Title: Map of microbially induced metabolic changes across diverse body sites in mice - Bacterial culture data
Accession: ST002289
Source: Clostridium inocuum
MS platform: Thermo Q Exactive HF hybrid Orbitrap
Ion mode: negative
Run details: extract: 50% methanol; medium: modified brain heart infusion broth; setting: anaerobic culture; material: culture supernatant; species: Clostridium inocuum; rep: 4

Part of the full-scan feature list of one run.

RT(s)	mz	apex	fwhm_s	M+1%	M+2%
438	391.197	1.4e4	4	-	-
438	409.094	9.8e3	20	-	-
439	357.213	1.2e4	6	-	-
440	113.007	5.0e4	2	-	-
440	228.797	1.6e4	15	-	-
440	354.163	7.0e4	5	18	-
440	214.032	6.4e4	8	7	-
440	192.928	4.2e4	7	-	-
440	226.801	4.0e4	15	-	-
440	372.212	2.8e4	6	20	-
440	300.134	2.2e4	6	-	-
440	422.150	1.4e4	6	-	-
440	243.061	1.1e4	8	-	-
440	138.019	9.7e3	68	-	-
441	146.045	2.1e4	10	-	-
441	431.228	1.7e4	10	27	-
441	430.027	1.2e4	29	-	-
441	136.861	1.2e4	14	-	-
442	113.007	5.1e4	6	-	-
442	282.019	9.8e3	6	-	-
443	146.082	3.1e4	5	-	-
443	333.074	2.7e4	5	-	-
443	329.988	2.5e4	6	-	-
443	358.197	2.0e4	8	-	-
443	272.160	1.5e4	6	-	-
443	397.975	1.2e4	6	-	-
443	378.165	1.1e4	5	-	-
443	112.963	5.4e4	9	-	-
443	299.121	4.3e4	8	14	-
443	303.095	4.1e4	5	13	-
443	252.045	4.0e4	5	-	-
443	342.177	3.5e4	5	15	-
443	320.032	2.6e4	4	-	-
443	289.955	1.6e4	8	-	-
443	391.106	1.3e4	3	-	-
443	388.020	1.2e4	3	-	-
443	287.955	1.1e4	7	-	-
443	214.069	1.1e4	5	-	-
443	283.957	1.1e4	8	-	-
443	523.087	9.6e3	16	-	-
443	323.118	9.4e3	5	-	-
444	279.134	8.5e4	5	13	-
444	255.131	7.9e4	5	8	-
444	228.084	2.3e4	8	-	-
444	156.063	2.0e4	8	-	-
444	257.161	1.3e4	5	-	-
444	347.121	1.3e4	6	-	-
444	303.166	1.2e4	5	-	-
444	388.182	1.2e4	5	22	-
444	194.891	1.1e4	22	-	-
444	260.005	1.1e4	7	-	-
445	84.990	8.6e4	25	-	-
445	384.027	5.7e4	5	11	-
445	332.014	5.4e4	5	12	-
445	270.035	2.4e4	5	-	-
445	238.024	2.4e4	5	-	-
445	202.048	2.3e4	5	-	-
445	400.001	2.0e4	5	-	-
445	451.108	1.8e4	4	-	-
445	452.014	1.7e4	5	-	-
445	140.985	1.7e4	35	-	-
445	533.158	1.6e4	5	-	-
445	405.102	1.5e4	4	-	-
445	306.011	1.3e4	5	-	-
445	103.003	1.2e4	24	-	-
446	341.107	6.7e4	12	13	-
446	465.171	6.1e4	5	17	-
446	325.995	5.4e4	6	12	11
446	455.100	5.3e4	11	16	-
446	142.981	2.0e4	6	-	-
446	397.068	1.6e4	5	-	-
446	347.977	1.4e4	6	-	-
446	377.084	1.2e4	8	-	-
446	274.118	1.0e4	5	-	-
446	83.025	1.0e4	71	-	-
446	286.956	9.5e3	8	-	-
446	119.975	9.5e3	15	-	-
446	161.045	5.8e4	14	5	10
446	179.055	2.0e4	11	-	-
446	388.147	1.3e4	5	-	-
446	123.911	9.4e3	18	-	-
447	98.906	1.3e4	23	-	-
448	135.970	4.7e4	68	-	-
448	331.205	3.2e4	9	-	-
448	192.928	3.2e4	7	-	-
448	398.189	2.4e4	9	18	-
448	184.072	1.8e4	5	-	-
448	350.170	1.7e4	5	-	-
448	401.239	1.0e4	5	-	-
448	545.280	1.0e4	8	32	-
448	101.024	9.7e3	23	-	-
449	84.009	1.7e4	14	-	-
449	297.144	1.6e4	4	-	-
449	112.963	3.5e4	8	-	-
450	213.123	3.6e4	14	12	-
450	153.031	2.7e4	4	-	-
450	366.105	9.8e3	6	-	-
451	265.118	8.4e4	5	17	-
451	387.223	1.3e4	7	-	-
451	469.115	1.2e4	5	-	-
452	401.128	9.1e4	5	16	-
452	134.864	8.4e4	25	-	-
452	134.865	6.0e4	25	-	-
452	136.862	4.1e4	8	-	-
452	373.004	5.9e4	3	9	-
452	98.971	3.7e4	25	-	-
452	111.020	2.9e4	5	-	-
452	245.095	2.8e4	6	7	-
452	90.009	1.1e4	50	-	-
453	166.053	8.7e4	70	6	-
453	372.212	3.9e4	7	19	-
453	394.985	9.8e3	3	-	-
454	298.176	1.3e4	5	-	-
454	585.302	9.5e3	6	35	-
455	291.145	5.3e4	3	10	-
455	337.150	3.9e4	4	14	-
455	396.031	1.7e4	5	-	-
455	180.878	8.0e4	10	-	-
455	284.098	4.4e4	61	-	-
455	180.875	1.5e4	11	-	-
456	113.007	6.3e4	3	-	-
456	112.977	1.0e4	5	-	-
457	193.072	4.0e4	4	-	-
457	452.921	4.0e4	11	-	-
457	520.908	2.2e4	10	-	-
457	468.894	1.9e4	11	-	-
457	488.059	1.3e4	7	-	-
457	68.014	1.2e4	55	-	-
457	536.882	1.2e4	13	-	-
457	112.995	1.1e4	8	-	-
457	470.223	9.7e3	8	25	-
458	384.933	7.6e4	11	-	-
458	210.087	6.9e4	5	10	-
458	112.963	6.6e4	5	-	-
458	113.008	4.4e4	5	-	-
458	409.244	1.4e4	6	18	-
458	181.976	1.4e4	14	-	-
458	588.895	1.3e4	11	-	-
458	429.233	1.1e4	5	-	-
458	240.098	9.7e3	6	-	-
458	112.975	9.4e3	3	-	-
458	265.118	6.5e4	5	16	-
458	333.105	1.1e4	5	-	-
459	272.160	4.7e4	5	11	-
459	332.920	4.6e4	12	6	6
459	112.963	3.0e4	5	-	-
459	400.907	2.3e4	13	-	-
459	112.993	1.2e4	8	-	-
459	343.197	1.2e4	4	-	-
459	340.147	1.0e4	4	-	-
460	553.228	6.1e4	14	36	6
460	259.985	2.9e4	5	-	-
460	184.072	2.4e4	8	-	-
460	329.043	1.8e4	4	12	-
460	523.250	1.8e4	6	19	-
460	249.962	1.7e4	14	-	-
460	250.030	9.5e3	4	-	-
461	112.963	6.2e4	9	-	-
461	113.008	3.0e4	7	-	-
462	112.963	5.1e4	5	-	-
462	401.239	1.8e4	4	-	-
462	629.328	1.0e4	6	27	-
462	745.321	9.6e3	8	56	-
462	113.007	5.5e4	8	-	-
462	226.130	3.5e4	4	-	-
462	286.092	3.3e4	5	13	-
463	274.118	4.3e4	4	11	-
463	323.082	3.6e4	5	-	-
463	357.213	2.3e4	5	21	-
463	302.171	1.6e4	10	15	-
463	371.228	1.2e4	12	25	-
463	391.069	1.1e4	5	-	-
464	401.128	3.8e4	17	19	-
464	344.181	2.4e4	4	14	-
464	447.223	1.5e4	7	21	-
464	287.067	1.3e4	4	-	-
464	397.205	1.1e4	3	-	-
465	219.080	7.9e4	5	-	-
465	156.077	5.4e4	4	-	-
465	415.197	1.6e4	5	-	-
465	359.132	1.3e4	5	-	-
465	284.160	7.0e4	6	15	-
465	289.079	4.5e4	5	11	-
465	470.187	3.4e4	5	21	-
465	461.271	3.4e4	3	-	-
465	193.072	1.7e4	5	-	-
465	237.098	1.6e4	5	-	-
466	228.098	3.5e4	5	-	-
466	312.116	2.9e4	4	-	-
466	401.067	2.2e4	5	-	-
466	328.186	2.1e4	5	19	-
466	657.323	1.6e4	17	-	-
466	367.108	1.4e4	5	-	-
466	491.281	1.0e4	6	-	-
467	277.118	8.5e4	4	12	-
467	363.187	4.2e4	5	-	-
467	309.132	3.7e4	5	10	31
467	243.145	3.5e4	5	-	-
467	523.213	2.6e4	5	20	-
467	358.171	2.5e4	5	19	-
